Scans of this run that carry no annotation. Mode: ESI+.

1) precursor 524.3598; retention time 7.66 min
# M/Z  height
184.1030  25
185.0753  7
505.3844  100
506.2431  20

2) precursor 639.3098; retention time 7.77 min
# M/Z  height
393.0865  5
394.0897  9
395.0919  7
526.1838  18
527.1862  30
582.2457  36
583.2485  100
639.3115  15

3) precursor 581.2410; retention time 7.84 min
# M/Z  height
470.2958  13
525.2859  100
525.9524  75

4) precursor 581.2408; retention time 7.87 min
# M/Z  height
147.1172  6
239.0473  7
295.1099  4
337.0243  37
338.0275  4
393.0872  52
394.0904  8
469.1187  21
470.1219  4
525.1813  88
526.1847  23
581.2437  100

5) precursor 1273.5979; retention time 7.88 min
# M/Z  height
337.0231  8
393.0862  11
413.0304  6
525.1765  37
581.2419  100
637.3055  19

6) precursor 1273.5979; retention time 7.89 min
# M/Z  height
525.2166  14
581.2618  39
637.3504  100

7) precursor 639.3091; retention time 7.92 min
# M/Z  height
338.0267  4
393.0863  6
394.0896  9
395.0914  7
526.1838  19
527.1863  29
582.2454  36
583.2483  100
639.3114  14

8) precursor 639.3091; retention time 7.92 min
# M/Z  height
581.4612  10
582.2916  71
583.2039  100

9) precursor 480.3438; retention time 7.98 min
# M/Z  height
104.1041  17
124.9903  2
181.0236  9
184.0648  4
240.0835  15
339.2693  7
419.2095  1
421.2469  2
462.2540  22
480.3491  100

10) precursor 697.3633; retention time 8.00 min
# M/Z  height
280.2763  5
369.1821  35
607.5490  5
612.1886  5
636.3755  6
637.3367  100
638.5137  31
639.6283  32
659.4366  6
660.9944  8
679.4689  12
680.4285  4
688.4551  4

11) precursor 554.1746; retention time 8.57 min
# M/Z  height
104.1066  100
184.0715  29
192.1156  21
465.2318  31

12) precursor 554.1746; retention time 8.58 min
# M/Z  height
297.3033  4
313.2365  7
371.0880  100
463.3534  12
465.1368  10
469.2569  13
479.1238  6
481.2608  5
491.1999  20
494.3185  20
495.4935  12
496.3525  10
502.9957  6
511.3563  6
518.2186  5
519.2823  13
524.5181  14
525.3786  11
535.5258  24
536.4420  25
537.4263  44

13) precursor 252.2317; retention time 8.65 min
# M/Z  height
83.0975  7
100.1392  7
120.9829  4
123.1275  8
135.1301  14
137.1754  10
149.1144  10
152.1385  11
152.8828  7
163.1328  5
178.2138  5
180.2292  7
194.1643  6
209.2048  7
210.1836  4
210.9704  6
217.1781  5
224.0997  10
224.8086  5
229.0933  5
233.1628  100
235.2182  15

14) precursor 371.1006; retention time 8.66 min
# M/Z  height
149.0449  6
266.9990  94
281.0512  13
285.0096  95
299.0618  5
339.0389  5
355.0701  100

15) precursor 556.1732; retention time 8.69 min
# M/Z  height
257.2679  10
278.3113  10
279.0426  6
283.3191  6
299.2108  11
300.0413  5
357.4016  6
367.4183  8
369.3234  5
371.2336  60
372.9493  70
383.4668  11
398.4187  10
420.4465  5
430.4619  4
433.3295  7
447.3135  9
449.7770  6
466.4180  16
471.3217  7
474.3968  7
493.3765  5
496.2237  17
497.4222  47
498.1463  9
500.0811  5
510.5289  5
519.4918  9
520.2117  8
521.3232  27
529.9860  5
537.4861  49
538.6080  60
539.4382  100
540.0710  10
541.0302  6

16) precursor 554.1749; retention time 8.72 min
# M/Z  height
273.1528  5
295.2010  9
296.1423  15
297.3093  16
298.3069  5
371.0701  100
400.4635  5
461.5153  5
463.4805  6
465.3587  4
468.9609  10
477.3989  8
494.1234  4
495.3820  7
496.3433  30
506.4663  5
509.4388  10
518.3214  4
519.2252  16
521.5955  6
535.4151  18
536.3583  25
537.3827  45
545.0866  6

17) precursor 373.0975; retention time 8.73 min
# M/Z  height
266.9990  17
267.9986  11
268.9960  74
270.9761  5
283.0485  9
283.2632  16
285.0092  22
286.0099  12
287.0065  77
357.0675  100

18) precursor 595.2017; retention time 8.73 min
# M/Z  height
97.1003  37
104.1067  55
123.1173  29
128.9530  53
139.1116  35
172.0066  77
181.7968  27
184.0730  53
185.8499  35
186.0229  52
226.0515  42
230.2626  30
236.0840  26
240.9324  28
256.1271  27
290.8040  29
338.1779  100
390.2583  29
405.3736  44
463.3767  49
561.5218  27
577.4229  46

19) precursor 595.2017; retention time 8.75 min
# M/Z  height
317.2528  5
338.1853  23
339.2201  7
405.4218  8
535.3959  15
559.3992  17
576.5311  16
577.4847  100

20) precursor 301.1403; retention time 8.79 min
# M/Z  height
245.0785  1
301.1419  100

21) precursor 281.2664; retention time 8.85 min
# M/Z  height
221.2332  4
245.2342  44
246.2409  20
263.2628  100
264.2225  52

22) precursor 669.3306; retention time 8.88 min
# M/Z  height
181.0258  18
195.0415  6
245.0939  7
283.1091  12
313.1196  30
369.1820  99
501.1431  4
557.2056  54
613.2675  100

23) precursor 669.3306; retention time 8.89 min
# M/Z  height
369.1731  6
557.1780  6
613.2896  100

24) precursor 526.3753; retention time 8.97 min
# M/Z  height
184.1373  26
185.0828  8
507.3842  100
508.2123  21

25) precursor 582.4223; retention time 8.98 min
# M/Z  height
104.1067  62
115.1399  5
116.0182  6
184.0732  100
212.0571  5
221.0763  5
227.2548  6
283.2631  47
317.8111  6
337.0204  8
393.0853  10
429.2788  5
458.1547  6
506.3600  18
524.3704  58
526.1841  21
526.2559  9

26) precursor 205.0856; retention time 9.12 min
# M/Z  height
204.1466  100
205.0491  5
205.0659  3
205.0862  16
205.1230  7
205.1476  20
205.1939  11

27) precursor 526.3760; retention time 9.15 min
# M/Z  height
184.0574  35
185.0813  12
186.0670  5
465.2827  4
507.4391  100
508.4034  83

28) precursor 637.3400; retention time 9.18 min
# M/Z  height
165.0312  3
297.1253  3
353.1880  40
525.2206  9
581.2820  59
582.2861  3
637.3417  100

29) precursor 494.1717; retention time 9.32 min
# M/Z  height
295.3261  8
325.2333  8
377.1626  4
409.2641  5
421.3640  12
433.3199  7
434.2942  7
435.3471  5
445.0986  100
449.4518  9
450.3550  7
451.4998  4
459.4244  9
475.4720  27
476.4239  57
477.3916  38

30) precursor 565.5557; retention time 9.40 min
# M/Z  height
282.2891  57
283.2546  100
284.2604  48

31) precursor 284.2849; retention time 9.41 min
# M/Z  height
248.2809  61
266.2708  100

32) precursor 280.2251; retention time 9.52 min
# M/Z  height
109.0547  6
137.1011  6
149.0272  9
150.1134  8
165.1292  9
175.1924  5
189.0740  10
196.2441  5
205.2153  41
206.2480  29
245.2402  100
262.2610  12

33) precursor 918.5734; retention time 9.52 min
# M/Z  height
135.1167  4
247.2433  6
265.2519  4
282.2792  12
283.2834  5
393.0866  8
525.1785  6
581.2411  5
637.3052  100
638.3083  79

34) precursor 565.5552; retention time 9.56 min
# M/Z  height
282.2082  55
283.2273  100
284.2546  54

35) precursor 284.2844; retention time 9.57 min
# M/Z  height
248.2849  57
266.1949  100

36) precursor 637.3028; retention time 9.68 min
# M/Z  height
320.2262  7
337.0234  5
356.2020  19
393.0862  15
449.1484  2
469.1171  3
525.1798  21
581.2419  57
637.3049  100

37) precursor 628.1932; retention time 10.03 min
# M/Z  height
206.9561  5
223.0842  30
297.0122  4
355.0319  21
371.1952  100
415.2779  16
445.0984  28
474.5526  4
510.3842  7
543.2120  15
546.2180  10
565.2043  5
568.3098  15
570.2985  11
585.7162  4
591.3667  5
592.6932  12
593.2957  21
609.1803  8
610.4082  23
611.4819  36

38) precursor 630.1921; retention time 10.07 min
# M/Z  height
198.9563  4
207.1040  7
223.0892  17
225.0625  11
371.1750  17
372.1523  16
373.1361  42
377.4207  8
445.0847  7
446.3260  8
447.2117  15
509.7377  5
510.4198  100
544.5605  5
545.4316  16
547.6156  5
569.3370  11
570.4003  10
572.4321  22
594.4141  11
595.1503  35
611.6431  14
612.5844  39
613.4074  10

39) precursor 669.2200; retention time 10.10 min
# M/Z  height
172.0762  10
230.2078  16
256.2142  7
263.3070  8
280.2845  19
281.2768  6
296.1972  16
298.2586  66
332.2332  11
354.3194  29
355.1747  6
372.3766  13
426.3680  7
447.1158  4
469.5406  9
584.0352  12
587.2250  5
593.6271  5
607.1724  5
608.7523  6
609.5743  6
610.4916  19
611.4611  100
613.3362  7
624.7170  5
633.2872  5
650.4315  8
651.4850  12
652.8096  4

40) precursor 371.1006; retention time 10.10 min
# M/Z  height
149.0448  8
266.9990  100
268.9779  5
281.0511  16
285.0096  97
299.0619  6
339.0390  4
355.0700  67

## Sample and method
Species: Homo sapiens
Study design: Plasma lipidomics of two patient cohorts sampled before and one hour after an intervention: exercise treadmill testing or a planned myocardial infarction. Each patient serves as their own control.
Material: plasma
Extract: modified Folch chloroform/methanol
Method: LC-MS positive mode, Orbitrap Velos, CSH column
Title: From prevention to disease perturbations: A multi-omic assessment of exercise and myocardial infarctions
